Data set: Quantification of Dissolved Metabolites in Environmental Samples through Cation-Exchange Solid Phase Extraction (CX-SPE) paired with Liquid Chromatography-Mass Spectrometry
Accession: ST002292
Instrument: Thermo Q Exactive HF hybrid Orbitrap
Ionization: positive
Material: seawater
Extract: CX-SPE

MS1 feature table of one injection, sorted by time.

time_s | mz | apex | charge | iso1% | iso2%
459 | 180.831 | 3.6e4 | - | - | -
459 | 95.050 | 3.3e4 | - | - | -
459 | 100.087 | 3.1e4 | - | - | -
459 | 106.948 | 2.6e4 | - | - | -
459 | 182.049 | 2.6e4 | - | - | -
460 | 437.612 | 6.3e4 | - | - | -
460 | 315.301 | 3.4e4 | - | - | -
460 | 297.160 | 2.2e4 | - | - | -
460 | 104.037 | 6.8e4 | - | - | -
460 | 385.197 | 4.1e4 | - | - | -
460 | 252.138 | 3.5e4 | - | - | -
460 | 178.986 | 3.0e4 | - | - | -
460 | 97.065 | 2.4e4 | - | - | -
460 | 226.211 | 1.9e4 | - | - | -
461 | 136.097 | 8.5e4 | - | - | -
461 | 122.097 | 8.4e4 | - | - | -
461 | 185.067 | 7.0e4 | - | - | -
461 | 678.997 | 2.9e4 | - | - | -
461 | 429.279 | 2.8e4 | - | - | -
462 | 177.143 | 9.0e4 | - | - | -
462 | 329.280 | 3.9e4 | - | - | -
462 | 175.072 | 3.8e4 | - | - | -
462 | 182.093 | 3.1e4 | - | - | -
462 | 224.092 | 3.1e4 | - | - | -
462 | 125.104 | 2.8e4 | - | - | -
462 | 91.042 | 2.5e4 | - | - | -
462 | 239.149 | 2.4e4 | - | - | -
463 | 641.146 | 1.2e5 | 1 | 44 | -
463 | 259.997 | 5.6e4 | - | - | -
463 | 626.039 | 5.2e4 | - | - | -
463 | 196.028 | 4.8e4 | - | - | -
463 | 535.602 | 4.1e4 | - | - | -
463 | 216.096 | 4.0e4 | - | - | -
463 | 414.951 | 4.0e4 | - | - | -
463 | 126.077 | 3.7e4 | - | - | -
463 | 521.217 | 3.6e4 | - | - | -
463 | 411.261 | 3.3e4 | - | - | -
463 | 209.154 | 3.0e4 | - | - | -
463 | 123.081 | 3.0e4 | - | - | -
463 | 379.172 | 2.9e4 | - | - | -
463 | 199.127 | 2.9e4 | - | - | -
463 | 394.234 | 2.8e4 | - | - | -
463 | 407.050 | 2.6e4 | - | - | -
463 | 572.135 | 2.5e4 | - | - | -
463 | 284.197 | 2.4e4 | - | - | -
463 | 659.288 | 2.4e4 | - | - | -
463 | 68.050 | 2.4e4 | - | - | -
463 | 422.203 | 2.3e4 | - | - | -
463 | 142.098 | 2.2e4 | - | - | -
464 | 543.156 | 6.1e4 | 2 | 56 | -
464 | 425.179 | 5.4e4 | - | - | -
464 | 382.201 | 3.9e4 | - | - | -
464 | 113.060 | 3.0e4 | - | - | -
464 | 131.163 | 2.2e4 | - | - | -
464 | 189.020 | 2.1e4 | - | - | -
465 | 119.084 | 7.1e4 | - | - | -
465 | 181.150 | 6.7e4 | - | - | -
465 | 579.278 | 3.8e4 | - | - | -
465 | 506.206 | 2.9e4 | - | - | -
465 | 113.084 | 2.8e4 | - | - | -
465 | 168.066 | 2.7e4 | - | - | -
465 | 185.129 | 2.7e4 | - | - | -
465 | 170.118 | 2.5e4 | - | - | -
465 | 98.061 | 2.3e4 | - | - | -
466 | 62.073 | 9.9e4 | - | - | -
466 | 105.045 | 8.9e4 | - | - | -
466 | 214.126 | 7.0e4 | - | - | -
466 | 125.110 | 3.6e4 | - | - | -
466 | 466.991 | 3.0e4 | - | - | -
466 | 88.022 | 2.8e4 | - | - | -
466 | 163.075 | 2.8e4 | - | - | -
466 | 61.068 | 2.6e4 | - | - | -
466 | 103.956 | 2.3e4 | - | - | -
466 | 164.107 | 2.0e4 | - | - | -
466 | 564.259 | 1.9e4 | - | - | -
466 | 102.055 | 1.9e4 | - | - | -
466 | 76.076 | 1.7e4 | - | - | -
467 | 141.066 | 1.1e5 | - | - | -
467 | 153.066 | 3.6e4 | - | - | -
467 | 399.347 | 3.0e4 | - | - | -
467 | 167.093 | 2.6e4 | - | - | -
467 | 318.170 | 2.4e4 | - | - | -
467 | 160.108 | 2.3e4 | - | - | -
467 | 90.055 | 2.2e4 | - | - | -
468 | 532.439 | 3.5e4 | - | - | -
468 | 128.107 | 3.4e4 | - | - | -
468 | 126.092 | 3.3e4 | - | - | -
468 | 353.207 | 3.2e4 | - | - | -
468 | 441.136 | 3.2e4 | - | - | -
468 | 358.163 | 3.1e4 | - | - | -
468 | 173.071 | 3.0e4 | - | - | -
468 | 256.264 | 2.9e4 | - | - | -
468 | 79.042 | 2.7e4 | - | - | -
468 | 331.202 | 2.5e4 | - | - | -
468 | 85.040 | 2.1e4 | - | - | -
469 | 615.262 | 8.5e4 | - | - | -
469 | 154.050 | 5.2e4 | - | - | -
469 | 449.338 | 4.9e4 | - | - | -
469 | 124.461 | 4.3e4 | - | - | -
469 | 212.901 | 3.9e4 | - | - | -
469 | 227.236 | 3.8e4 | - | - | -
469 | 123.741 | 3.7e4 | - | - | -
469 | 153.077 | 2.5e4 | - | - | -
469 | 403.234 | 2.4e4 | - | - | -
469 | 245.113 | 2.3e4 | - | - | -
469 | 166.059 | 2.3e4 | - | - | -
469 | 109.102 | 2.3e4 | - | - | -
469 | 122.060 | 2.1e4 | - | - | -
469 | 204.124 | 2.0e4 | - | - | -
469 | 127.062 | 2.0e4 | - | - | -
469 | 140.070 | 1.8e4 | - | - | -
469 | 398.126 | 1.7e4 | - | - | -
469 | 155.082 | 1.7e4 | - | - | -
470 | 315.301 | 3.3e4 | - | - | -
470 | 280.121 | 2.4e4 | - | - | -
470 | 250.941 | 2.1e4 | - | - | -
470 | 345.181 | 1.9e4 | - | - | -
471 | 261.122 | 1.9e4 | - | - | -
472 | 149.014 | 2.5e4 | - | - | -
472 | 132.056 | 2.3e4 | - | - | -
472 | 67.030 | 2.0e4 | - | - | -
473 | 183.965 | 3.4e4 | - | - | -
473 | 255.044 | 2.3e4 | - | - | -
473 | 139.098 | 2.0e4 | - | - | -
473 | 108.081 | 1.8e4 | - | - | -
473 | 104.107 | 1.8e4 | - | - | -
474 | 133.072 | 3.6e4 | - | - | -
474 | 113.046 | 2.9e4 | - | - | -
474 | 141.102 | 2.1e4 | - | - | -
474 | 371.229 | 2.0e4 | - | - | -
474 | 134.081 | 1.9e4 | - | - | -
474 | 177.114 | 1.7e4 | - | - | -
474 | 412.390 | 1.2e5 | - | - | -
474 | 87.092 | 9.8e4 | - | - | -
474 | 143.118 | 2.4e4 | - | - | -
474 | 216.124 | 2.3e4 | - | - | -
474 | 341.104 | 2.2e4 | - | - | -
474 | 102.067 | 2.1e4 | - | - | -
474 | 91.042 | 2.0e4 | - | - | -
474 | 164.093 | 2.0e4 | - | - | -
474 | 202.108 | 1.9e4 | - | - | -
474 | 244.134 | 1.8e4 | - | - | -
474 | 197.092 | 1.7e4 | - | - | -
475 | 659.287 | 2.4e4 | - | - | -
475 | 313.144 | 1.9e4 | - | - | -
475 | 137.071 | 1.7e4 | - | - | -
476 | 155.054 | 9.6e4 | - | - | -
476 | 141.114 | 2.6e4 | - | - | -
476 | 170.118 | 2.1e4 | - | - | -
476 | 167.082 | 1.9e4 | - | - | -
476 | 150.113 | 1.8e4 | - | - | -
477 | 257.165 | 2.2e4 | - | - | -
477 | 226.211 | 1.9e4 | - | - | -
477 | 312.144 | 1.8e4 | - | - | -
478 | 170.081 | 3.0e4 | - | - | -
478 | 318.300 | 2.0e4 | - | - | -
479 | 126.055 | 2.6e4 | - | - | -
479 | 284.161 | 1.8e4 | - | - | -
480 | 412.390 | 1.0e5 | - | - | -
481 | 100.051 | 7.6e4 | - | - | -
481 | 137.046 | 3.7e4 | - | - | -
481 | 141.034 | 3.6e4 | - | - | -
481 | 232.137 | 2.0e4 | - | - | -
481 | 120.081 | 1.8e4 | - | - | -
481 | 198.149 | 1.8e4 | - | - | -
482 | 179.064 | 2.2e4 | - | - | -
482 | 155.082 | 2.1e4 | - | - | -
483 | 139.143 | 1.2e5 | - | - | -
483 | 133.064 | 3.1e4 | - | - | -
483 | 187.144 | 2.6e4 | - | - | -
483 | 352.047 | 2.4e4 | - | - | -
483 | 233.112 | 2.0e4 | - | - | -
483 | 217.107 | 2.0e4 | - | - | -
484 | 136.022 | 6.1e4 | - | - | -
484 | 93.138 | 4.9e4 | - | - | -
484 | 138.137 | 4.1e4 | - | - | -
484 | 251.223 | 2.8e4 | - | - | -
484 | 189.020 | 1.9e4 | - | - | -
484 | 120.056 | 1.9e4 | - | - | -
484 | 158.097 | 1.8e4 | - | - | -
485 | 405.200 | 1.1e5 | - | - | -
485 | 105.045 | 1.1e5 | - | - | -
485 | 474.145 | 6.1e4 | - | - | -
485 | 524.216 | 3.7e4 | - | - | -
485 | 340.619 | 3.4e4 | - | - | -
485 | 181.097 | 3.2e4 | - | - | -
485 | 170.100 | 2.6e4 | - | - | -
485 | 184.108 | 2.5e4 | - | - | -
485 | 456.156 | 2.5e4 | - | - | -
485 | 196.072 | 2.1e4 | - | - | -
485 | 202.108 | 1.8e4 | - | - | -
485 | 427.155 | 1.7e4 | - | - | -
485 | 142.061 | 1.7e4 | - | - | -
486 | 504.124 | 3.1e4 | - | - | -
486 | 182.081 | 2.7e4 | - | - | -
486 | 250.107 | 2.3e4 | - | - | -
488 | 93.034 | 2.4e4 | - | - | -
488 | 167.154 | 1.9e4 | - | - | -
488 | 226.053 | 1.9e4 | - | - | -
488 | 229.199 | 1.9e4 | - | - | -
